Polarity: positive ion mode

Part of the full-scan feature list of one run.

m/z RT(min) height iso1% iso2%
359.207 4.51 2.9e1 - -
654.087 4.52 8.0e1 - -
682.087 4.52 7.4e1 - -
565.114 4.52 5.9e1 - -
777.027 4.52 5.5e1 - -
130.970 4.52 5.0e1 - -
128.954 4.52 4.4e1 - -
699.082 4.53 3.0e1 - -
141.960 4.53 3.0e1 - -
578.098 4.53 1.8e1 - -
186.955 4.54 2.7e1 - -
211.094 4.54 2.1e1 - -
496.179 4.56 6.2e1 - -
480.183 4.56 3.3e1 - -
496.186 4.57 8.2e1 - -
609.139 4.57 7.4e1 - -
771.973 4.57 2.2e1 - -
113.967 4.58 5.5e1 - -
143.119 4.59 2.5e1 - -
100.511 4.59 1.3e1 - -
316.206 4.60 3.6e1 - -
130.968 4.61 4.4e1 - -
186.954 4.61 2.6e1 - -
370.221 4.62 7.6e1 - -
110.021 4.62 1.3e1 - -
163.132 4.63 5.3e1 - -
356.206 4.63 3.5e1 - -
481.199 4.63 3.3e1 - -
437.966 4.63 2.6e1 - -
130.010 4.63 1.4e1 - -
233.073 4.63 6.3e1 - -
625.125 4.64 8.3e1 - -
324.119 4.64 6.2e1 - -
559.126 4.64 5.7e1 - -
193.081 4.64 2.6e1 - -
137.060 4.65 7.3e1 - -
175.077 4.65 2.0e1 - -
506.175 4.65 1.5e1 - -
578.118 4.66 3.8e1 - -
789.125 4.68 3.0e1 - -
